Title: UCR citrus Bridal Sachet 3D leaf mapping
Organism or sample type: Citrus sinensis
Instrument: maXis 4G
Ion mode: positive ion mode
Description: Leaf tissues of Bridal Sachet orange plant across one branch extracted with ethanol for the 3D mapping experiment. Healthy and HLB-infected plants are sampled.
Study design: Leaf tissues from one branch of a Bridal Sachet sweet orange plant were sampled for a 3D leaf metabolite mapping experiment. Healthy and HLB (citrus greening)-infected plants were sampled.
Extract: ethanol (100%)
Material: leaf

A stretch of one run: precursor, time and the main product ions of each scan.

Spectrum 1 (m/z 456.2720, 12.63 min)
# MZ;INTENSITY
149.1002;8
156.0732;10
166.0899;12
277.2110;11
389.2128;16
389.7156;25
415.1439;8
435.2203;11
445.2807;9
456.2747;100

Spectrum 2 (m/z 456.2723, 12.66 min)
# MZ;INTENSITY
89.0547;15
149.0202;10
188.1017;16
277.2207;9
282.1896;10
389.2320;15
407.2507;9
437.2234;12
453.8085;9
456.2697;100

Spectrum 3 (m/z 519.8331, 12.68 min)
# MZ;INTENSITY
89.0548;100
134.0875;41
149.0857;39
177.1104;39
210.1164;40
233.2003;39
234.1915;44
254.1428;40
277.2202;38
503.3127;38

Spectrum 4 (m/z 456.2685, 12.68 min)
# MZ;INTENSITY
89.0607;19
181.0254;12
188.1051;10
233.1924;18
254.1420;12
292.1579;10
324.8166;11
426.7099;10
451.2402;12
456.2728;100

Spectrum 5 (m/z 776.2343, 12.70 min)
# MZ;INTENSITY
223.0641;43
225.0445;61
285.0112;58
299.0637;100
300.0657;26
355.0709;77
359.0306;47
371.1046;88
372.1026;30
445.1226;45

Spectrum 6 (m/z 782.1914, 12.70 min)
# MZ;INTENSITY
285.0150;24
299.0644;43
301.0605;31
355.0725;24
357.0720;31
361.0307;24
371.1042;28
372.1045;28
373.1021;28
782.1891;100

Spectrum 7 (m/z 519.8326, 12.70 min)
# MZ;INTENSITY
89.0519;41
133.0838;95
221.1437;62
233.1918;70
254.1352;49
419.2276;36
503.3177;69
508.8408;51
517.3610;100
519.8320;75

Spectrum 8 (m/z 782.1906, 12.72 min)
# MZ;INTENSITY
225.0421;48
285.0143;31
299.0643;39
300.0662;31
301.0615;44
355.0687;36
357.0687;36
371.1037;30
373.0986;41
782.1926;100

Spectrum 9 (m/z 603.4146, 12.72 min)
# MZ;INTENSITY
89.0592;31
121.0637;27
133.0845;100
165.1054;23
233.1820;22
277.2118;41
491.2850;39
600.3577;25
601.5263;27
603.4163;83

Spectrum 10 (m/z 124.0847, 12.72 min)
# MZ;INTENSITY
83.0559;11
124.0852;100

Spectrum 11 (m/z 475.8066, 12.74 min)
# MZ;INTENSITY
89.0560;100
133.0833;44
177.1069;38
210.1146;32
233.1926;33
408.7510;38
411.2311;40
459.2777;69
464.8130;46
467.8015;46

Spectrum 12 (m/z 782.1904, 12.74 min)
# MZ;INTENSITY
223.0620;15
287.0099;27
299.0633;29
301.0652;23
355.0704;21
359.0316;19
361.0281;28
371.0993;16
373.1003;38
782.1873;100

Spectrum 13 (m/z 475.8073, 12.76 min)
# MZ;INTENSITY
89.0545;42
133.0843;100
177.1131;35
254.1445;37
277.2166;34
411.2356;51
411.7317;39
459.2786;89
467.2962;46
467.7970;62

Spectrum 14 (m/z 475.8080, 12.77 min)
# MZ;INTENSITY
83.9753;46
89.0564;100
133.0821;44
165.0905;46
210.1178;44
233.1877;51
326.2086;53
408.7542;54
459.2827;78
467.7984;49

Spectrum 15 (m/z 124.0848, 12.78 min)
# MZ;INTENSITY
123.0906;9
123.9630;37
124.0395;5
124.0841;100

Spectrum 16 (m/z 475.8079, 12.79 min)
# MZ;INTENSITY
89.0549;71
133.0838;100
177.1151;79
277.2172;93
409.2540;47
411.2330;64
411.7349;64
459.2757;44
464.8123;71
467.7987;79

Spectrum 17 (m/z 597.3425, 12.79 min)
# MZ;INTENSITY
154.1172;2
221.1597;3
267.0763;2
311.3035;2
433.2382;2
478.7971;3
540.3473;2
592.4454;2
595.3428;21
597.3449;100

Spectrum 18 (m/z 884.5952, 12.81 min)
# MZ;INTENSITY
133.0841;13
233.1898;17
234.1944;9
277.2164;17
713.4437;37
714.4468;19
715.4559;8
868.5776;8
880.6189;8
884.5964;100

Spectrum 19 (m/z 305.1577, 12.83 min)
# MZ;INTENSITY
91.0506;3
138.0460;3
159.0150;3
212.2400;3
303.1383;5
303.2357;3
305.1573;100

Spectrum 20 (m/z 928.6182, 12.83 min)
# MZ;INTENSITY
89.0541;10
133.0842;16
233.1880;13
277.2184;19
278.2157;10
757.4725;56
758.4755;35
759.4800;16
911.5983;10
928.6245;100

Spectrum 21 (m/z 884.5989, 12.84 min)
# MZ;INTENSITY
89.0562;8
121.0632;7
133.0856;12
233.1880;28
277.2289;6
713.4476;42
714.4532;23
867.5679;11
868.5688;9
884.5980;100

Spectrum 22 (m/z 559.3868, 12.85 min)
# MZ;INTENSITY
133.0838;100
177.1104;59
209.1144;63
210.1242;46
233.1685;55
233.1915;69
277.2193;58
367.7541;44
447.2667;83
559.3909;74

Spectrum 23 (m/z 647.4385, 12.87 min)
# MZ;INTENSITY
89.0578;45
133.0829;40
147.0818;49
191.1056;68
244.1715;46
277.2172;61
278.2197;52
582.3666;37
644.3793;41
647.4416;100

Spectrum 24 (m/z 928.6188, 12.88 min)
# MZ;INTENSITY
87.0412;10
89.0553;10
133.0824;17
233.1932;9
277.2126;10
625.3946;10
713.4450;10
757.4684;67
758.4857;37
928.6146;100

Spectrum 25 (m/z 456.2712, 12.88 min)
# MZ;INTENSITY
89.0555;18
133.0826;31
144.0766;13
232.1259;17
233.1899;13
389.2124;14
389.7185;20
407.1690;24
445.2639;18
456.2708;100

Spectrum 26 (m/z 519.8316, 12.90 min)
# MZ;INTENSITY
89.0558;93
121.0622;40
177.1117;47
190.8984;39
221.1376;39
455.2615;53
503.3067;100
508.8374;43
517.3589;37
519.8353;42

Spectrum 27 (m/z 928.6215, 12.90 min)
# MZ;INTENSITY
89.0554;15
133.0824;10
145.0660;6
277.2113;8
713.4422;8
757.4692;68
758.4778;35
911.5956;9
924.0155;8
928.6224;100

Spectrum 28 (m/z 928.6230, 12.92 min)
# MZ;INTENSITY
133.0772;8
133.0995;10
233.1918;18
277.2191;15
714.4620;7
757.4721;73
758.4781;20
911.5866;15
912.5864;7
928.6208;100

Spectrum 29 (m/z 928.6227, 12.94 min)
# MZ;INTENSITY
89.0556;29
133.0829;35
175.0996;10
233.1886;30
234.1912;8
277.2151;13
625.4220;9
757.4800;71
758.4784;36
928.6191;100

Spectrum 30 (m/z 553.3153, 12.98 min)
# MZ;INTENSITY
203.0523;8
287.1413;8
347.7155;8
383.1316;7
493.3168;8
550.6348;28
551.2060;8
551.3277;63
551.6266;17
553.3196;100

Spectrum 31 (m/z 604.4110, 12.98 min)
# MZ;INTENSITY
87.0408;17
89.0540;30
133.0853;46
165.0903;19
233.1899;82
277.2158;49
438.2437;18
491.2930;19
538.3430;20
604.4104;100

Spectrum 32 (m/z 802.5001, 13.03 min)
# MZ;INTENSITY
133.0881;2
199.0953;3
215.0937;3
347.1751;4
391.1989;2
523.2675;3
669.4212;5
798.5532;10
799.5516;7
802.5002;100

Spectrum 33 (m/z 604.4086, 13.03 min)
# MZ;INTENSITY
87.0406;14
89.0547;39
121.0607;13
133.0867;22
233.1968;16
277.2137;20
491.2885;13
537.3475;20
570.3732;13
604.4138;100

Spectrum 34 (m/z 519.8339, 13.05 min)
# MZ;INTENSITY
133.0835;86
165.0854;38
177.1093;100
188.1022;67
233.1932;43
453.7868;37
455.2562;42
503.3120;52
508.8492;62
517.3674;46

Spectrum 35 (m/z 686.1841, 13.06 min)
# MZ;INTENSITY
223.0627;71
225.0430;93
297.0841;32
299.0626;100
355.0712;87
356.0750;32
359.0240;26
371.1040;72
372.1053;30
686.1803;41

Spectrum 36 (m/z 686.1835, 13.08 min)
# MZ;INTENSITY
223.0629;81
225.0422;100
285.0095;54
299.0627;97
300.0629;25
355.0727;72
371.1022;56
372.1059;46
683.4059;25
686.1844;25

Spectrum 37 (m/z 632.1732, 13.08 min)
# MZ;INTENSITY
225.0553;24
287.0050;17
300.0656;33
301.0617;29
302.0542;19
357.0720;24
372.1059;19
373.1000;50
374.1007;42
632.1749;100

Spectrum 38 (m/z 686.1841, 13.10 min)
# MZ;INTENSITY
223.0644;47
225.0422;78
226.0454;24
285.0104;41
299.0628;83
355.0708;87
356.0714;25
371.1019;100
372.1058;37
373.0978;28

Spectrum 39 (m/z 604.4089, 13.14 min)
# MZ;INTENSITY
87.0368;39
117.0907;50
133.0860;62
147.0748;42
177.1132;83
209.1163;38
233.1875;100
277.2153;61
537.3441;58
563.3915;42

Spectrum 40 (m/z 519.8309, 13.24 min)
# MZ;INTENSITY
87.0386;42
89.0555;71
133.0854;100
195.1376;45
283.1721;52
453.2821;52
455.2580;45
503.3088;100
511.8244;58
517.3677;47

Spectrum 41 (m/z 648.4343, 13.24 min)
# MZ;INTENSITY
89.0541;16
133.0868;18
177.1124;43
233.1912;25
277.2192;21
299.0568;17
535.3187;15
581.3670;27
635.3854;17
648.4348;100

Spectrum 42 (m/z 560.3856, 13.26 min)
# MZ;INTENSITY
89.0546;41
133.0829;37
158.9650;16
177.1132;15
178.1132;15
233.1917;18
234.2130;21
310.3078;48
547.3406;18
560.3785;100

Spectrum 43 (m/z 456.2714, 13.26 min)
# MZ;INTENSITY
87.0422;6
113.1296;7
150.0671;7
174.0466;6
188.1057;10
277.2186;8
303.1426;6
348.2211;5
443.2509;5
456.2744;100

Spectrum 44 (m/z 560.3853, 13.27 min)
# MZ;INTENSITY
89.0545;39
133.0842;50
177.1134;53
233.1806;16
253.1444;17
277.2172;23
310.3116;37
327.3394;30
449.2674;19
560.3867;100

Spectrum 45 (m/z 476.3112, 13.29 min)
# MZ;INTENSITY
144.0731;44
177.1124;57
210.1177;56
265.1649;44
277.2177;56
304.2022;47
411.2223;50
459.2812;100
467.2975;44
476.3167;88

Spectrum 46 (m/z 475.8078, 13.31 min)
# MZ;INTENSITY
89.0563;57
133.0876;73
166.0884;41
177.1077;63
270.1502;41
278.2253;36
411.7391;39
459.2806;100
467.2923;47
475.8136;90

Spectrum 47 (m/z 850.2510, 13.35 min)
# MZ;INTENSITY
223.0636;39
225.0423;46
285.0095;49
299.0622;75
355.0705;97
359.0303;33
371.1019;100
372.1030;39
445.1218;41
846.5274;49

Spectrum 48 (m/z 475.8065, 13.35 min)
# MZ;INTENSITY
89.0549;62
133.0813;80
177.1078;43
243.1500;39
277.2177;100
304.1999;40
411.2325;86
459.2846;69
460.2749;37
467.2916;67

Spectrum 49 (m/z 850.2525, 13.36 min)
# MZ;INTENSITY
223.0635;28
225.0432;49
285.0115;49
299.0623;62
355.0710;100
359.0318;42
371.1024;89
372.1053;35
445.1183;47
846.5287;96

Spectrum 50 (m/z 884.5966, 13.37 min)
# MZ;INTENSITY
87.0396;6
133.0828;8
149.0938;8
233.1882;18
277.2143;18
713.4452;60
714.4478;25
715.4537;6
867.5607;7
884.5953;100

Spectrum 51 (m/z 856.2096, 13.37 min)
# MZ;INTENSITY
225.0435;30
299.0613;47
300.0619;30
301.0605;29
355.0674;44
356.0770;34
357.0674;29
361.0316;32
371.1047;37
856.2118;100

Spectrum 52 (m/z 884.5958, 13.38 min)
# MZ;INTENSITY
89.0536;10
133.0834;14
233.1924;19
713.4484;68
714.4453;28
715.4481;10
757.4802;8
867.5576;16
868.5676;9
884.5929;100

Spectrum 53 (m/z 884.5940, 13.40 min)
# MZ;INTENSITY
133.0776;11
147.0787;6
165.0876;5
233.1871;20
277.2163;10
713.4481;56
714.4465;30
715.4533;6
867.5735;11
884.5916;100

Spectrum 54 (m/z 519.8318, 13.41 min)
# MZ;INTENSITY
89.0545;38
133.0793;35
151.0943;35
233.1909;64
452.8014;41
453.2833;38
503.3103;34
508.8447;61
511.3114;34
517.3525;100

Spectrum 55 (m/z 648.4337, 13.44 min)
# MZ;INTENSITY
89.0541;18
133.0834;33
149.0944;17
165.0922;15
234.1942;17
277.2156;35
278.2310;16
321.2418;18
581.3664;43
648.4291;100

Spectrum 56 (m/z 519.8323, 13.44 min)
# MZ;INTENSITY
87.0408;63
89.0542;61
133.0837;70
233.1938;48
359.2101;49
449.2784;50
455.2511;100
503.3214;75
508.8497;46
509.3484;57

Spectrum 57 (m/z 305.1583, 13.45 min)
# MZ;INTENSITY
80.9422;1
82.9395;1
113.0329;1
113.0534;2
126.0720;2
136.9771;2
165.0914;1
190.9071;2
303.1413;12
305.1581;100

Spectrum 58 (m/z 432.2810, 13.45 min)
# MZ;INTENSITY
89.0545;25
133.0848;49
135.0941;17
177.1199;20
226.9593;19
233.1852;23
393.0073;17
415.2556;100
416.2617;24
432.2850;58

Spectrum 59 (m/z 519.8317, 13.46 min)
# MZ;INTENSITY
133.0839;79
165.0891;69
166.0883;43
221.1417;53
360.2050;43
455.2619;73
503.3102;98
508.8445;63
511.3304;40
517.3608;100

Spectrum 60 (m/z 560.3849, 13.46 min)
# MZ;INTENSITY
121.0659;14
133.0836;19
177.1101;19
209.1195;13
243.1527;13
277.2184;25
310.3140;17
323.7379;13
493.3172;16
560.3809;100

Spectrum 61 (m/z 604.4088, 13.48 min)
# MZ;INTENSITY
89.0551;19
147.0818;16
177.1175;20
210.1236;13
221.1362;15
233.0578;17
233.1877;15
277.2186;21
537.3370;25
604.4114;100

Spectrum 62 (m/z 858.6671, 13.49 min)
# MZ;INTENSITY
133.0825;5
233.1899;17
234.2021;4
283.2647;100
284.2675;30
285.2685;4
625.3943;4
714.4375;3
801.5040;5
858.6695;55

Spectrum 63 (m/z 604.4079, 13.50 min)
# MZ;INTENSITY
87.0388;12
89.0539;12
133.0793;16
147.0756;14
177.1098;25
253.1397;12
277.2127;10
278.2261;10
284.8151;15
604.4092;100

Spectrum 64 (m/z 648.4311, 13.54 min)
# MZ;INTENSITY
133.0837;24
177.1127;25
186.1195;23
233.1911;43
255.1713;19
271.1505;18
277.2135;37
581.3619;36
582.3730;31
648.4332;100

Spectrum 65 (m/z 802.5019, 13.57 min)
# MZ;INTENSITY
235.1994;3
243.1171;3
271.1477;3
331.1776;3
375.2008;4
669.4229;8
670.4366;3
798.5422;12
799.5507;5
802.4999;100

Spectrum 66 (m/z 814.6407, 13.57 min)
# MZ;INTENSITY
147.0623;3
190.9104;3
233.1918;4
277.2188;3
283.2664;100
284.2691;25
520.1594;3
757.4671;5
758.4851;4
814.6416;43

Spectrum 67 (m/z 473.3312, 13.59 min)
# MZ;INTENSITY
89.0558;100
131.0754;24
133.0868;31
165.0889;44
177.1152;24
188.1040;27
233.1939;25
359.2083;100
459.2830;38
471.3318;33

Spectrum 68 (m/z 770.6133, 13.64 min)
# MZ;INTENSITY
150.0688;4
233.1912;13
283.2629;100
284.2638;18
285.2706;7
625.4005;3
667.4064;4
713.4484;14
714.4423;5
770.6138;45

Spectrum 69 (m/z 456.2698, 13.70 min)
# MZ;INTENSITY
88.0439;6
191.9095;10
222.9732;8
277.2123;6
288.9469;7
389.2144;17
389.7190;6
445.7997;8
453.2166;10
456.2684;100

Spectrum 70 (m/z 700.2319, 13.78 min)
# MZ;INTENSITY
223.0622;85
225.0422;65
285.0109;42
297.0860;41
299.0612;100
355.0706;92
356.0675;31
359.0308;52
371.1025;94
445.1160;39

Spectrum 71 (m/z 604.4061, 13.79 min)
# MZ;INTENSITY
89.0543;13
133.0830;18
177.1088;12
233.1928;24
277.2185;20
537.3407;55
538.3629;14
560.3878;12
596.8896;19
604.4031;100

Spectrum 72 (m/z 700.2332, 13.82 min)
# MZ;INTENSITY
223.0630;39
225.0439;50
285.0101;38
297.0865;31
299.0634;75
355.0703;77
356.0767;29
371.1015;100
372.1043;31
445.1208;28

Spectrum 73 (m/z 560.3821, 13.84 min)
# MZ;INTENSITY
89.0541;20
129.9907;15
133.0844;60
233.2008;16
277.2138;43
393.0345;13
447.2683;14
493.3160;13
522.8093;13
560.3744;100

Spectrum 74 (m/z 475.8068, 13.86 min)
# MZ;INTENSITY
89.0558;100
133.0831;99
144.0735;64
188.1013;64
243.1474;42
409.2635;53
411.7292;72
459.2727;54
467.2846;62
467.8002;52

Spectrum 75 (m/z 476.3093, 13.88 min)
# MZ;INTENSITY
89.0555;67
133.0828;91
147.0788;30
165.0906;25
315.2055;28
411.2389;32
412.2374;28
459.2817;100
460.2820;43
476.3115;58

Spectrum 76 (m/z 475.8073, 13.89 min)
# MZ;INTENSITY
89.0554;73
133.0848;100
177.1094;57
232.1367;55
277.2117;58
411.2238;60
459.2856;67
467.2985;53
473.3181;59
475.8065;50

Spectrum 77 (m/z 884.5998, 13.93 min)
# MZ;INTENSITY
89.0566;16
121.0617;8
133.0862;11
233.1889;24
277.2191;13
713.4504;46
714.4494;14
757.4630;8
867.5733;9
884.5969;100

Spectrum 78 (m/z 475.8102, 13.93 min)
# MZ;INTENSITY
133.0833;37
165.0903;28
177.1143;49
254.1484;30
271.1587;24
411.2281;51
459.2842;100
464.8104;27
467.3004;33
475.8034;24

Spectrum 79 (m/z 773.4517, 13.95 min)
# MZ;INTENSITY
216.9249;3
284.2738;4
581.3702;3
713.4317;11
714.4521;5
770.3671;3
770.6117;4
771.4118;10
771.4738;6
773.4518;100

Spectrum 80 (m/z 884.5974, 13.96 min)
# MZ;INTENSITY
89.0571;8
133.0828;19
233.1917;23
277.2170;17
713.4473;31
714.4495;15
715.4492;5
757.4737;6
867.5751;10
884.6017;100

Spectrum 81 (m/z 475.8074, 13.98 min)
# MZ;INTENSITY
89.0567;86
133.0836;72
177.1060;50
210.1182;90
233.1989;53
411.2289;100
428.3162;56
459.2872;97
464.8211;58
473.3433;46

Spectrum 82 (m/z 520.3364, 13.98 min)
# MZ;INTENSITY
121.0601;55
133.0821;61
165.0880;52
177.1101;50
233.1914;53
277.2180;57
503.3071;45
517.3647;100
518.3312;36
520.3378;93

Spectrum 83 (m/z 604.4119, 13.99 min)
# MZ;INTENSITY
89.0562;27
90.9710;11
133.0876;13
277.2231;16
289.8645;10
537.2901;11
537.3511;33
596.9188;13
601.3664;12
604.4112;100

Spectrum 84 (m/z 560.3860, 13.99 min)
# MZ;INTENSITY
89.0554;22
121.0651;21
131.0291;17
133.0848;20
158.9652;21
163.0013;21
165.0914;23
177.1129;58
209.1170;19
560.3787;100

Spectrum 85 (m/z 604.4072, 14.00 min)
# MZ;INTENSITY
89.0554;37
93.0689;14
121.0618;13
133.0899;15
233.1957;26
277.2182;16
310.3117;13
321.2396;15
537.3458;48
604.4122;100

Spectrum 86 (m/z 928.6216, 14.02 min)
# MZ;INTENSITY
225.0441;54
285.0099;42
299.0627;62
355.0724;77
371.1039;100
372.1047;51
429.0899;41
445.1251;59
757.4781;47
928.6203;81

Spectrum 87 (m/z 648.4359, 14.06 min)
# MZ;INTENSITY
228.8113;10
233.1871;13
277.2189;15
309.1996;9
343.7359;9
581.3614;33
582.3676;12
583.3833;12
645.3763;12
648.4390;100

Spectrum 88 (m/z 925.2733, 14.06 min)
# MZ;INTENSITY
223.0629;36
225.0439;42
285.0103;47
299.0665;39
355.0697;60
359.0275;39
371.1045;100
445.1206;68
757.4681;56
922.0115;62

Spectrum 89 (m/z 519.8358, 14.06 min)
# MZ;INTENSITY
113.1304;28
133.0832;100
209.1171;28
233.1927;27
359.2055;35
452.7740;32
503.3145;44
509.3581;40
511.3209;38
511.8173;63

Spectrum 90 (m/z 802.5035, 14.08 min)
# MZ;INTENSITY
177.1127;2
243.1267;3
303.1431;2
331.1797;2
391.1977;2
463.2582;3
669.4179;4
798.5502;7
799.5547;2
802.5026;100

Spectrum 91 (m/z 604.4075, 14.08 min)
# MZ;INTENSITY
133.0884;11
162.9933;13
221.1425;9
233.1927;21
249.1340;11
537.3455;26
538.3342;13
597.3838;14
602.3846;9
604.4103;100

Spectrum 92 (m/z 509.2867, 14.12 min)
# MZ;INTENSITY
233.8969;7
259.0903;5
302.9732;5
373.9519;5
450.2996;10
478.2876;12
487.3347;5
507.2881;27
507.3507;13
509.2922;100

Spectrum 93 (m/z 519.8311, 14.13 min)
# MZ;INTENSITY
89.0526;46
121.0596;46
147.0844;47
177.1104;100
221.1516;47
277.2205;44
407.2057;56
452.7786;50
511.8305;61
517.3642;55

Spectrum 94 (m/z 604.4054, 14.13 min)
# MZ;INTENSITY
121.0613;8
133.0845;8
177.1116;16
277.2181;16
437.2378;7
500.2898;8
537.3293;27
538.3325;7
600.3685;8
604.4054;100

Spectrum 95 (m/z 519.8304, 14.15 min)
# MZ;INTENSITY
89.0552;69
133.0835;62
177.1073;65
216.9227;58
221.1423;44
277.2126;62
452.7878;59
508.8373;61
517.3558;100
519.8274;45

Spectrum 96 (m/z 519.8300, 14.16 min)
# MZ;INTENSITY
89.0559;40
107.0669;34
133.0836;100
188.1034;48
277.2165;33
348.7216;36
503.3025;51
508.8318;35
511.3173;44
517.3572;62

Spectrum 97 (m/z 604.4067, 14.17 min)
# MZ;INTENSITY
133.0870;24
175.1463;13
177.1067;28
210.1058;12
277.2235;23
291.1891;12
500.2794;12
537.3394;65
538.3535;16
604.4052;100

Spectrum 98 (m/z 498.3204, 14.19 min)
# MZ;INTENSITY
89.0555;4
121.0622;4
133.0824;6
177.1110;4
226.9496;3
277.2151;5
294.9407;5
494.3211;4
495.3200;100
496.3224;22

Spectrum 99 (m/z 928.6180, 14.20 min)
# MZ;INTENSITY
89.0548;17
133.0857;12
233.1875;10
277.2249;13
311.2896;10
757.4772;54
758.4677;24
801.5076;11
911.5938;11
928.6160;100

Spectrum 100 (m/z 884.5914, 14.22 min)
# MZ;INTENSITY
89.0556;8
133.0819;16
233.1893;21
277.2159;13
311.2934;42
713.4395;23
714.4340;11
757.4709;12
867.5641;12
884.5930;100
